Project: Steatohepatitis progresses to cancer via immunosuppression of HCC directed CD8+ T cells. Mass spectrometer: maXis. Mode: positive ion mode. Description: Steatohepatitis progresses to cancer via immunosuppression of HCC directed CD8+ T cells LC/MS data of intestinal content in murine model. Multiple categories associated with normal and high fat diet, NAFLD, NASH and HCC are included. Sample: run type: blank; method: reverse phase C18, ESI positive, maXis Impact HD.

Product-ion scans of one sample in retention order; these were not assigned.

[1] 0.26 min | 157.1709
mz[157.171] = 100 / mz[142.932] = 2 / mz[140.146] = 13 / mz[139.999] = 2 / mz[133.981] = 11 /
mz[132.959] = 11 / mz[131.975] = 4 / mz[129.996] = 2 / mz[106.990] = 4 / mz[98.978] = 3

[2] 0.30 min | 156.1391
mz[156.139] = 100 / mz[150.972] = 14 / mz[150.948] = 4 / mz[140.004] = 4 / mz[139.111] = 5 /
mz[132.959] = 18 / mz[130.992] = 4 / mz[111.986] = 22 / mz[110.006] = 5 / mz[98.978] = 13

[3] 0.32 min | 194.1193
mz[194.120] = 100 / mz[182.121] = 4 / mz[176.994] = 5 / mz[165.009] = 5 / mz[164.983] = 5 /
mz[153.970] = 3 / mz[151.081] = 3 / mz[148.979] = 3 / mz[135.044] = 24 / mz[107.053] = 3

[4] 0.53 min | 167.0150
mz[162.014] = 21 / mz[161.973] = 7 / mz[148.976] = 15 / mz[148.077] = 7 / mz[147.004] = 7 /
mz[144.000] = 58 / mz[125.990] = 17 / mz[107.050] = 9 / mz[85.030] = 10 / mz[84.960] = 100

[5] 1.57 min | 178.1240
mz[178.125] = 100 / mz[167.024] = 6 / mz[160.954] = 5 / mz[149.015] = 4 / mz[148.996] = 4 /
mz[143.045] = 5 / mz[140.960] = 8 / mz[120.038] = 6 / mz[119.049] = 19 / mz[98.972] = 4

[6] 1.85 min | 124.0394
mz[124.039] = 100 / mz[82.025] = 6

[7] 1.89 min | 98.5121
mz[96.010] = 30 / mz[95.990] = 43 / mz[87.005] = 100

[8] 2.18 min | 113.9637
mz[113.966] = 100 / mz[110.018] = 25 / mz[90.946] = 62 / mz[88.950] = 11

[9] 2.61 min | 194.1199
mz[194.121] = 100 / mz[180.128] = 7 / mz[167.023] = 15 / mz[164.991] = 11 / mz[154.027] = 8 /
mz[149.012] = 8 / mz[148.986] = 9 / mz[135.046] = 16 / mz[133.066] = 6 / mz[120.086] = 7

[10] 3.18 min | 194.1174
mz[194.120] = 100 / mz[188.959] = 9 / mz[185.027] = 13 / mz[167.021] = 7 / mz[153.946] = 10 /
mz[148.991] = 7 / mz[145.054] = 14 / mz[137.058] = 12 / mz[135.046] = 10 / mz[131.000] = 12

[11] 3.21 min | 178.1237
mz[178.125] = 100 / mz[174.942] = 8 / mz[170.033] = 9 / mz[169.018] = 15 / mz[167.027] = 10 /
mz[152.969] = 11 / mz[149.013] = 33 / mz[131.001] = 18 / mz[119.048] = 13 / mz[113.963] = 12

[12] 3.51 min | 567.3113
mz[561.639] = 28 / mz[480.303] = 20 / mz[462.222] = 22 / mz[460.783] = 34 / mz[451.786] = 41 /
mz[395.202] = 34 / mz[390.690] = 39 / mz[121.086] = 24 / mz[120.081] = 100 / mz[86.096] = 65

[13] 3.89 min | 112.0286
mz[112.028] = 100 / mz[109.020] = 11 / mz[108.957] = 7 / mz[106.030] = 9 / mz[99.022] = 8 /
mz[97.010] = 13 / mz[93.024] = 11 / mz[88.020] = 10 / mz[87.056] = 14 / mz[84.010] = 11

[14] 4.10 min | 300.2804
mz[300.278] = 100 / mz[296.142] = 12 / mz[263.738] = 30 / mz[261.184] = 9 / mz[259.001] = 11 /
mz[239.057] = 9 / mz[235.167] = 11 / mz[182.917] = 9 / mz[181.165] = 9 / mz[177.114] = 10

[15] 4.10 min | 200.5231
mz[196.122] = 18 / mz[195.964] = 19 / mz[187.121] = 20 / mz[178.119] = 28 / mz[176.982] = 24 /
mz[176.967] = 16 / mz[163.148] = 100 / mz[159.008] = 12 / mz[158.970] = 15 / mz[74.953] = 12

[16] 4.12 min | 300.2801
mz[300.279] = 100 / mz[258.109] = 13 / mz[250.103] = 10 / mz[235.169] = 11 / mz[227.006] = 12 /
mz[225.095] = 14 / mz[217.962] = 10 / mz[209.151] = 20 / mz[208.171] = 11 / mz[151.116] = 12

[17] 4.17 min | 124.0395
mz[124.040] = 100 / mz[84.045] = 2

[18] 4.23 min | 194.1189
mz[194.121] = 100 / mz[170.958] = 12 / mz[166.977] = 11 / mz[164.021] = 13 / mz[149.014] = 11 /
mz[135.044] = 51 / mz[135.001] = 10 / mz[130.084] = 9 / mz[121.078] = 14 / mz[85.099] = 8

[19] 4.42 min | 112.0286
mz[112.030] = 100 / mz[110.012] = 10 / mz[108.961] = 6 / mz[99.023] = 13 / mz[97.009] = 6 /
mz[93.020] = 34 / mz[88.998] = 8 / mz[88.005] = 13 / mz[84.015] = 11

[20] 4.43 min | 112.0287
mz[112.028] = 100 / mz[108.024] = 15 / mz[107.023] = 9 / mz[102.026] = 9 / mz[99.022] = 20 /
mz[93.020] = 32 / mz[91.026] = 15 / mz[90.014] = 15 / mz[89.005] = 10 / mz[82.983] = 12

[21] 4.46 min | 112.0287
mz[112.028] = 100 / mz[101.025] = 8 / mz[99.020] = 32 / mz[97.027] = 7 / mz[96.898] = 13 /
mz[95.019] = 9 / mz[94.023] = 12 / mz[93.020] = 37 / mz[88.009] = 8 / mz[75.010] = 7

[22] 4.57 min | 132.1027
mz[132.104] = 100 / mz[87.099] = 13 / mz[86.095] = 98 / mz[79.020] = 7

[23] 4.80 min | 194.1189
mz[194.122] = 100 / mz[182.078] = 9 / mz[170.978] = 11 / mz[163.029] = 8 / mz[152.934] = 9 /
mz[149.016] = 16 / mz[136.045] = 11 / mz[135.048] = 11 / mz[124.024] = 10 / mz[120.082] = 8

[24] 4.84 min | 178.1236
mz[178.125] = 100 / mz[168.098] = 9 / mz[167.022] = 7 / mz[166.081] = 8 / mz[158.027] = 12 /
mz[149.014] = 22 / mz[132.102] = 8 / mz[131.001] = 15 / mz[119.048] = 14 / mz[119.004] = 8

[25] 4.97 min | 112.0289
mz[112.027] = 100 / mz[103.024] = 14 / mz[100.032] = 10 / mz[99.011] = 12 / mz[93.020] = 63 /
mz[88.021] = 10 / mz[84.988] = 14 / mz[84.016] = 10

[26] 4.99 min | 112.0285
mz[112.029] = 100 / mz[107.032] = 9 / mz[102.027] = 16 / mz[100.029] = 8 / mz[99.019] = 13 /
mz[98.014] = 9 / mz[97.007] = 10 / mz[93.020] = 46 / mz[90.003] = 9 / mz[75.007] = 10

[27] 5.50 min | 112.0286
mz[112.028] = 100 / mz[107.003] = 13 / mz[106.015] = 7 / mz[99.019] = 5 / mz[98.976] = 6 /
mz[98.020] = 15 / mz[97.022] = 6 / mz[93.019] = 17 / mz[90.013] = 14 / mz[79.015] = 9

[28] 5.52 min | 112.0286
mz[112.029] = 100 / mz[109.025] = 15 / mz[106.076] = 10 / mz[101.013] = 13 / mz[99.020] = 10 /
mz[98.020] = 10 / mz[94.023] = 13 / mz[93.021] = 47 / mz[88.005] = 9 / mz[79.018] = 10

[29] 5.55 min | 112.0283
mz[112.029] = 100 / mz[107.024] = 6 / mz[103.023] = 7 / mz[102.024] = 3 / mz[100.032] = 5 /
mz[99.018] = 12 / mz[98.017] = 5 / mz[93.019] = 26 / mz[88.950] = 5 / mz[88.022] = 5

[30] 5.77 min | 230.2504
mz[230.251] = 100 / mz[205.096] = 4 / mz[201.004] = 4 / mz[197.956] = 6 / mz[193.106] = 3 /
mz[187.077] = 7 / mz[185.035] = 4 / mz[167.028] = 9 / mz[119.070] = 6 / mz[108.044] = 7

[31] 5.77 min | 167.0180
mz[162.008] = 37 / mz[149.012] = 10 / mz[143.997] = 100 / mz[140.038] = 27 / mz[125.990] = 21 /
mz[125.077] = 13 / mz[120.082] = 14 / mz[110.005] = 14 / mz[102.969] = 9 / mz[84.959] = 66

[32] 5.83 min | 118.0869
mz[118.086] = 100 / mz[100.075] = 11

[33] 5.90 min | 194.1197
mz[194.120] = 100 / mz[192.043] = 21 / mz[177.013] = 20 / mz[167.022] = 25 / mz[149.014] = 12 /
mz[135.045] = 36

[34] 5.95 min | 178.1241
mz[178.125] = 100 / mz[167.026] = 26 / mz[163.042] = 9 / mz[159.008] = 7 / mz[149.012] = 32 /
mz[146.021] = 11 / mz[130.993] = 9 / mz[119.053] = 19 / mz[98.017] = 9 / mz[91.054] = 7

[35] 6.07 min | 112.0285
mz[112.028] = 100 / mz[107.023] = 5 / mz[99.019] = 11 / mz[97.029] = 27 / mz[93.020] = 28 /
mz[84.016] = 19 / mz[75.044] = 15 / mz[75.012] = 12

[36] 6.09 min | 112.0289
mz[112.029] = 100 / mz[109.019] = 11 / mz[107.024] = 32 / mz[106.012] = 20 / mz[100.023] = 17 /
mz[99.015] = 9 / mz[98.017] = 11 / mz[93.021] = 28 / mz[90.012] = 12 / mz[84.017] = 16

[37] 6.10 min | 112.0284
mz[112.027] = 100 / mz[109.018] = 25 / mz[107.026] = 16 / mz[99.019] = 14 / mz[97.009] = 15 /
mz[93.018] = 24 / mz[90.015] = 42 / mz[86.019] = 14 / mz[84.013] = 12 / mz[75.010] = 24

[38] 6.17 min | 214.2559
mz[214.255] = 100 / mz[194.009] = 11 / mz[193.108] = 14 / mz[192.019] = 8 / mz[158.052] = 8 /
mz[156.068] = 11 / mz[145.044] = 11 / mz[143.994] = 19 / mz[136.103] = 8 / mz[116.001] = 8

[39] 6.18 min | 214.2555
mz[214.254] = 100 / mz[203.000] = 11 / mz[195.130] = 10 / mz[193.135] = 11 / mz[193.007] = 8 /
mz[191.973] = 9 / mz[130.858] = 11 / mz[125.982] = 9 / mz[121.035] = 12 / mz[112.027] = 12

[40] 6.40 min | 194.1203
mz[194.118] = 100 / mz[177.007] = 7 / mz[176.072] = 7 / mz[172.978] = 6 / mz[167.070] = 8 /
mz[167.025] = 5 / mz[157.015] = 13 / mz[136.048] = 5 / mz[135.042] = 19 / mz[131.006] = 8

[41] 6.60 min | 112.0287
mz[112.029] = 100 / mz[107.025] = 8 / mz[106.013] = 6 / mz[99.021] = 8 / mz[99.008] = 8 /
mz[96.002] = 10 / mz[93.019] = 17 / mz[85.075] = 7 / mz[85.015] = 7 / mz[75.009] = 9

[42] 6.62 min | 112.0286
mz[112.029] = 100 / mz[106.015] = 11 / mz[102.025] = 13 / mz[100.005] = 14 / mz[99.022] = 24 /
mz[97.011] = 10 / mz[93.021] = 28 / mz[90.949] = 19 / mz[90.019] = 14 / mz[83.982] = 9

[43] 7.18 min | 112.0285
mz[112.029] = 100 / mz[110.028] = 11 / mz[109.020] = 11 / mz[101.009] = 12 / mz[99.017] = 15 /
mz[97.021] = 14 / mz[93.021] = 31 / mz[84.043] = 12

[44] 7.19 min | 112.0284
mz[112.028] = 100 / mz[110.016] = 20 / mz[107.022] = 14 / mz[99.021] = 25 / mz[97.028] = 9 /
mz[97.012] = 10 / mz[93.022] = 30

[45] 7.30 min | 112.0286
mz[112.030] = 100 / mz[109.030] = 13 / mz[106.023] = 11 / mz[99.018] = 23 / mz[98.016] = 9 /
mz[93.020] = 55 / mz[88.025] = 22 / mz[84.015] = 10 / mz[82.979] = 18 / mz[75.011] = 12

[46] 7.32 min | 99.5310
mz[97.008] = 42 / mz[96.011] = 42 / mz[88.007] = 46 / mz[87.002] = 100 / mz[86.988] = 23

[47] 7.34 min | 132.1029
mz[132.104] = 100 / mz[121.019] = 6 / mz[112.029] = 11 / mz[93.018] = 9 / mz[86.096] = 96

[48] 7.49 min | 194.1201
mz[194.120] = 100 / mz[184.999] = 8 / mz[184.042] = 6 / mz[177.959] = 8 / mz[169.006] = 5 /
mz[149.008] = 20 / mz[137.023] = 9 / mz[135.047] = 28 / mz[83.018] = 3

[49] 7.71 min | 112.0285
mz[112.029] = 100 / mz[110.017] = 15 / mz[107.024] = 13 / mz[101.011] = 15 / mz[99.022] = 29 /
mz[98.018] = 29 / mz[97.010] = 30 / mz[93.020] = 17 / mz[90.014] = 27 / mz[84.013] = 13

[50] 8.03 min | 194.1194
mz[194.120] = 100 / mz[186.111] = 10 / mz[172.035] = 10 / mz[149.020] = 19 / mz[135.044] = 22 /
mz[130.994] = 14 / mz[120.085] = 10 / mz[107.930] = 10 / mz[80.987] = 9 / mz[80.948] = 9

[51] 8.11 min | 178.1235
mz[178.125] = 100 / mz[170.082] = 11 / mz[167.031] = 13 / mz[164.000] = 5 / mz[155.971] = 4 /
mz[149.061] = 6 / mz[131.003] = 12 / mz[119.047] = 7 / mz[91.044] = 9

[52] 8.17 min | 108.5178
mz[101.990] = 27 / mz[96.011] = 100 / mz[90.948] = 11 / mz[87.045] = 29 / mz[81.026] = 20

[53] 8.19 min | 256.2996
mz[256.299] = 100 / mz[223.138] = 11 / mz[223.043] = 17 / mz[209.162] = 14 / mz[184.097] = 12 /
mz[178.082] = 10 / mz[165.131] = 18 / mz[123.114] = 12 / mz[103.074] = 12 / mz[97.101] = 18

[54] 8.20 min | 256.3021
mz[256.301] = 100 / mz[238.109] = 9 / mz[223.061] = 11 / mz[213.968] = 9 / mz[190.100] = 9 /
mz[183.020] = 8 / mz[151.146] = 9 / mz[149.014] = 9 / mz[129.072] = 9 / mz[126.033] = 10

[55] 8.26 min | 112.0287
mz[112.027] = 100 / mz[107.013] = 33 / mz[106.027] = 32 / mz[100.032] = 14 / mz[100.015] = 44 /
mz[98.984] = 13 / mz[98.006] = 17 / mz[97.011] = 27 / mz[84.013] = 14 / mz[80.007] = 18

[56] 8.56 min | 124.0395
mz[124.039] = 100 / mz[113.967] = 2

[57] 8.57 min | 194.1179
mz[194.121] = 100 / mz[184.994] = 8 / mz[164.985] = 7 / mz[149.012] = 14 / mz[137.961] = 7 /
mz[137.059] = 9 / mz[135.045] = 18 / mz[134.019] = 9 / mz[131.014] = 9 / mz[120.082] = 7

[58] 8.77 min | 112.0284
mz[112.030] = 100 / mz[108.013] = 14 / mz[106.013] = 17 / mz[101.011] = 10 / mz[99.020] = 11 /
mz[98.990] = 11 / mz[97.008] = 30 / mz[93.019] = 44 / mz[89.999] = 10 / mz[88.001] = 27

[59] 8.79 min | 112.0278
mz[112.028] = 100 / mz[110.014] = 29 / mz[109.018] = 35 / mz[107.013] = 22 / mz[101.008] = 21 /
mz[99.021] = 25 / mz[97.031] = 21 / mz[97.008] = 38 / mz[93.022] = 24 / mz[84.014] = 22

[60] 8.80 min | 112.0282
mz[112.030] = 100 / mz[109.021] = 50 / mz[107.022] = 13 / mz[103.024] = 20 / mz[102.025] = 15 /
mz[99.022] = 16 / mz[97.024] = 17 / mz[97.009] = 36 / mz[93.021] = 56 / mz[84.014] = 13

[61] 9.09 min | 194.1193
mz[194.121] = 100 / mz[188.965] = 4 / mz[185.041] = 10 / mz[180.995] = 9 / mz[172.981] = 5 /
mz[170.910] = 5 / mz[166.986] = 5 / mz[164.985] = 5 / mz[155.102] = 6 / mz[135.044] = 13

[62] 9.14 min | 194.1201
mz[194.119] = 100 / mz[176.981] = 7 / mz[159.015] = 7 / mz[151.083] = 10 / mz[150.985] = 9 /
mz[135.044] = 20 / mz[107.962] = 8 / mz[107.051] = 8 / mz[84.040] = 9

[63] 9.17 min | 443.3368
mz[443.338] = 100 / mz[400.743] = 6 / mz[385.245] = 6 / mz[380.729] = 6 / mz[377.253] = 6 /
mz[372.020] = 5 / mz[339.229] = 8 / mz[326.900] = 6 / mz[300.149] = 6 / mz[159.050] = 5

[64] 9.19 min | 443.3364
mz[443.336] = 100 / mz[441.262] = 4 / mz[409.193] = 4 / mz[357.233] = 6 / mz[340.225] = 5 /
mz[339.226] = 5 / mz[333.053] = 5 / mz[231.952] = 4 / mz[207.069] = 6 / mz[84.094] = 4

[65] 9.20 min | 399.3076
mz[399.312] = 100 / mz[357.241] = 9 / mz[352.135] = 10 / mz[339.224] = 12 / mz[337.218] = 8 /
mz[331.216] = 7 / mz[311.298] = 18 / mz[263.026] = 6 / mz[141.069] = 7 / mz[140.152] = 8

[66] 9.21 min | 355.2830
mz[355.285] = 100 / mz[333.193] = 17 / mz[326.025] = 13 / mz[316.954] = 10 / mz[313.161] = 11 /
mz[272.932] = 11 / mz[265.262] = 18 / mz[184.076] = 10 / mz[166.170] = 10 / mz[103.060] = 13

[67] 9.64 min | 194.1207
mz[194.120] = 100 / mz[183.124] = 11 / mz[177.992] = 10 / mz[176.147] = 11 / mz[158.072] = 11 /
mz[153.969] = 13 / mz[152.950] = 9 / mz[149.013] = 15 / mz[135.051] = 17 / mz[98.985] = 10

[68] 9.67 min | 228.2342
mz[228.235] = 100 / mz[205.016] = 6 / mz[204.136] = 9 / mz[200.981] = 6 / mz[187.985] = 5 /
mz[186.943] = 7 / mz[181.106] = 3 / mz[144.984] = 5 / mz[130.078] = 7

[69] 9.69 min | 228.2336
mz[228.236] = 100 / mz[205.016] = 2 / mz[187.981] = 3 / mz[186.983] = 4 / mz[161.108] = 3 /
mz[158.968] = 3 / mz[141.993] = 3 / mz[97.098] = 2 / mz[90.976] = 4 / mz[84.084] = 4

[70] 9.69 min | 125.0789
mz[125.080] = 100 / mz[84.961] = 27

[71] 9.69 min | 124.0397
mz[124.040] = 100 / mz[84.044] = 3

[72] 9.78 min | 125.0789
mz[125.081] = 71 / mz[117.964] = 36 / mz[116.962] = 26 / mz[111.997] = 43 / mz[107.024] = 29 /
mz[102.970] = 100 / mz[98.019] = 49

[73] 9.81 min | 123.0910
mz[123.089] = 100 / mz[80.139] = 96 / mz[78.033] = 59

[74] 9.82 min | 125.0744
mz[84.963] = 100 / mz[84.043] = 33 / mz[83.045] = 51

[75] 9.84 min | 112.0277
mz[112.029] = 73 / mz[110.011] = 22 / mz[109.018] = 65 / mz[106.013] = 25 / mz[100.013] = 46 /
mz[98.008] = 76 / mz[97.012] = 100 / mz[93.020] = 53 / mz[88.004] = 50 / mz[83.997] = 20

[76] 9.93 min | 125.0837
mz[125.083] = 100 / mz[114.909] = 9 / mz[109.028] = 24 / mz[84.959] = 46

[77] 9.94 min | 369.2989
mz[369.295] = 100 / mz[367.007] = 14 / mz[344.243] = 10 / mz[339.226] = 10 / mz[325.154] = 13 /
mz[307.039] = 13 / mz[300.909] = 24 / mz[255.138] = 14 / mz[233.996] = 9 / mz[192.043] = 12

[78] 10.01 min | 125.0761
mz[122.024] = 77 / mz[116.969] = 66 / mz[89.012] = 74 / mz[84.961] = 100 / mz[83.048] = 54

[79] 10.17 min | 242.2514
mz[242.250] = 100 / mz[230.151] = 11 / mz[218.887] = 12 / mz[217.964] = 10 / mz[206.123] = 13 /
mz[196.133] = 9 / mz[168.984] = 11 / mz[148.970] = 15 / mz[138.915] = 10 / mz[124.088] = 12

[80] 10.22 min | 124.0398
mz[124.041] = 100 / mz[115.964] = 3 / mz[101.037] = 3

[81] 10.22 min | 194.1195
mz[194.122] = 100 / mz[184.979] = 8 / mz[170.946] = 7 / mz[159.011] = 9 / mz[141.969] = 6 /
mz[135.044] = 26 / mz[130.997] = 6

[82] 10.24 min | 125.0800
mz[125.082] = 100 / mz[115.963] = 9 / mz[107.063] = 15 / mz[105.016] = 10 / mz[84.961] = 19

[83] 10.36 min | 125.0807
mz[118.969] = 25 / mz[115.963] = 100 / mz[115.029] = 47 / mz[109.043] = 32 / mz[102.970] = 38 /
mz[94.066] = 32

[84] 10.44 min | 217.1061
mz[217.106] = 100 / mz[196.961] = 10 / mz[177.009] = 17 / mz[176.951] = 13 / mz[174.954] = 17 /
mz[161.986] = 11 / mz[153.935] = 15 / mz[152.976] = 13 / mz[133.973] = 17 / mz[133.930] = 17

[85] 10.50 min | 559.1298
mz[559.134] = 100 / mz[374.098] = 8 / mz[373.106] = 20 / mz[372.109] = 6 / mz[371.096] = 12 /
mz[359.101] = 8 / mz[357.072] = 13 / mz[301.059] = 13 / mz[226.048] = 6 / mz[225.043] = 8

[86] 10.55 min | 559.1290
mz[559.134] = 100 / mz[430.321] = 9 / mz[413.989] = 7 / mz[373.114] = 7 / mz[371.112] = 14 /
mz[305.017] = 6 / mz[287.012] = 7 / mz[226.149] = 7 / mz[224.068] = 10 / mz[141.164] = 7

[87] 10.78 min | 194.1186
mz[194.120] = 100 / mz[172.979] = 11 / mz[167.101] = 6 / mz[161.024] = 9 / mz[137.106] = 8 /
mz[135.045] = 32 / mz[134.955] = 6 / mz[134.071] = 6 / mz[125.035] = 6

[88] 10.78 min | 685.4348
mz[685.433] = 100 / mz[683.574] = 6 / mz[366.141] = 5 / mz[360.160] = 5 / mz[337.187] = 6 /
mz[320.221] = 5 / mz[314.276] = 6 / mz[211.144] = 5 / mz[172.988] = 8 / mz[134.019] = 6

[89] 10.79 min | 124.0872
mz[124.086] = 100 / mz[116.969] = 4

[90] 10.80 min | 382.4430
mz[382.440] = 100 / mz[380.286] = 8 / mz[375.794] = 11 / mz[340.212] = 8 / mz[339.183] = 11 /
mz[335.214] = 10 / mz[296.162] = 11 / mz[189.010] = 12 / mz[157.100] = 13 / mz[99.094] = 11

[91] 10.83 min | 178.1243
mz[178.126] = 100 / mz[169.993] = 10 / mz[153.937] = 10 / mz[148.080] = 8 / mz[135.929] = 6 /
mz[133.981] = 5 / mz[119.048] = 28 / mz[105.069] = 9 / mz[98.062] = 9 / mz[76.928] = 4

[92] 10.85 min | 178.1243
mz[178.126] = 100 / mz[171.945] = 7 / mz[162.054] = 5 / mz[139.991] = 6 / mz[138.103] = 14 /
mz[135.931] = 3 / mz[120.051] = 9 / mz[118.969] = 9 / mz[107.953] = 7 / mz[93.042] = 4

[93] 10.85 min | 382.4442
mz[382.442] = 100 / mz[339.178] = 12 / mz[318.109] = 4 / mz[244.050] = 4 / mz[227.023] = 6 /
mz[203.021] = 4 / mz[186.007] = 4 / mz[177.129] = 4 / mz[162.887] = 4 / mz[142.078] = 4

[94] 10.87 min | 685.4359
mz[685.439] = 100 / mz[669.517] = 4 / mz[467.325] = 4 / mz[434.821] = 5 / mz[308.247] = 5 /
mz[150.977] = 5 / mz[136.010] = 4 / mz[117.955] = 5 / mz[117.098] = 5 / mz[86.097] = 10

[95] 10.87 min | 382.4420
mz[382.444] = 100 / mz[377.199] = 5 / mz[357.185] = 6 / mz[316.991] = 4 / mz[297.818] = 4 /
mz[246.112] = 5 / mz[185.018] = 6 / mz[178.859] = 5 / mz[160.974] = 4 / mz[157.015] = 6

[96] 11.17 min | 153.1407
mz[153.140] = 100 / mz[151.095] = 9 / mz[95.062] = 10

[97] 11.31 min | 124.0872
mz[124.087] = 100 / mz[107.061] = 3

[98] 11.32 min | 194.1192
mz[194.120] = 100 / mz[170.947] = 11 / mz[166.986] = 9 / mz[153.114] = 5 / mz[149.109] = 13 /
mz[146.961] = 8 / mz[139.109] = 9 / mz[135.044] = 26 / mz[131.006] = 10

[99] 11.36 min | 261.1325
mz[261.131] = 100 / mz[259.184] = 8 / mz[259.156] = 14 / mz[243.884] = 9 / mz[242.860] = 12 /
mz[217.914] = 8 / mz[202.095] = 9 / mz[177.086] = 10 / mz[145.102] = 14 / mz[143.054] = 14

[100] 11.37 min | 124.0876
mz[124.088] = 100 / mz[124.040] = 76 / mz[123.090] = 9 / mz[123.044] = 1

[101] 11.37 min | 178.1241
mz[178.125] = 100 / mz[159.052] = 6 / mz[149.012] = 6 / mz[138.131] = 7 / mz[137.088] = 5 /
mz[136.100] = 6 / mz[123.081] = 7 / mz[120.051] = 8 / mz[119.046] = 8 / mz[91.052] = 6

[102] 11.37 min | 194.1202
mz[194.121] = 100 / mz[176.135] = 6 / mz[171.938] = 10 / mz[163.129] = 10 / mz[152.103] = 15 /
mz[137.028] = 6 / mz[135.097] = 7 / mz[135.044] = 31 / mz[124.081] = 6 / mz[80.048] = 7

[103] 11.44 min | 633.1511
mz[633.154] = 100 / mz[630.507] = 5 / mz[383.218] = 5 / mz[373.098] = 15 / mz[372.109] = 12 /
mz[371.102] = 5 / mz[299.063] = 6 / mz[225.044] = 11 / mz[224.065] = 9 / mz[223.068] = 5

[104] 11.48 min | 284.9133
mz[279.903] = 100 / mz[258.890] = 72 / mz[238.881] = 97 / mz[238.253] = 67 / mz[235.750] = 67 /
mz[228.899] = 92 / mz[210.917] = 67 / mz[192.878] = 74 / mz[151.111] = 67 / mz[139.110] = 72

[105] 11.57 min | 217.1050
mz[217.106] = 100 / mz[210.885] = 9 / mz[194.965] = 11 / mz[189.131] = 14 / mz[174.963] = 9 /
mz[169.943] = 6 / mz[151.938] = 10 / mz[133.931] = 24 / mz[90.975] = 32 / mz[82.944] = 7

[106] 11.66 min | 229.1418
mz[229.142] = 100 / mz[204.955] = 7 / mz[200.979] = 10 / mz[186.948] = 9 / mz[184.884] = 18 /
mz[165.960] = 7

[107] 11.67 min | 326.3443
mz[326.344] = 79 / mz[293.823] = 12 / mz[286.893] = 12 / mz[285.303] = 11 / mz[284.298] = 100 /
mz[280.922] = 11 / mz[279.905] = 31 / mz[261.898] = 29 / mz[245.880] = 13 / mz[243.883] = 16

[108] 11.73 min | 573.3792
mz[558.445] = 22 / mz[550.900] = 14 / mz[529.491] = 13 / mz[403.811] = 11 / mz[353.243] = 10 /
mz[334.241] = 50 / mz[265.301] = 12 / mz[124.005] = 23 / mz[123.125] = 16 / mz[101.070] = 100

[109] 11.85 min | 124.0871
mz[124.087] = 100 / mz[94.923] = 3

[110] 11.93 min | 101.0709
mz[101.071] = 100 / mz[98.007] = 4

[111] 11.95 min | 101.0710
mz[101.072] = 100 / mz[76.937] = 8

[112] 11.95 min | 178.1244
mz[178.127] = 100 / mz[153.935] = 17 / mz[120.050] = 5 / mz[119.050] = 36 / mz[91.053] = 8

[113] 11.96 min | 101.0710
mz[101.070] = 100 / mz[97.006] = 9

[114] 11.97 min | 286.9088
mz[285.299] = 100 / mz[263.891] = 51 / mz[262.904] = 41 / mz[256.885] = 29 / mz[238.886] = 29 /
mz[215.890] = 31 / mz[210.883] = 67 / mz[118.966] = 27 / mz[101.056] = 34 / mz[97.077] = 28

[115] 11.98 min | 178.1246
mz[178.126] = 100 / mz[161.097] = 6 / mz[161.073] = 6 / mz[155.978] = 6 / mz[151.085] = 7 /
mz[135.925] = 13 / mz[119.048] = 28 / mz[91.054] = 18

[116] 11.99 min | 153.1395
mz[153.141] = 100 / mz[138.117] = 4 / mz[134.096] = 6 / mz[112.051] = 10 / mz[111.074] = 8 /
mz[109.073] = 8

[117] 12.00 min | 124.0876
mz[124.088] = 100 / mz[122.021] = 1

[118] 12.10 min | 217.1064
mz[217.107] = 100 / mz[188.972] = 10 / mz[176.956] = 7 / mz[176.115] = 7 / mz[174.952] = 11 /
mz[151.942] = 11 / mz[150.079] = 7 / mz[133.938] = 8 / mz[133.103] = 9 / mz[80.947] = 19
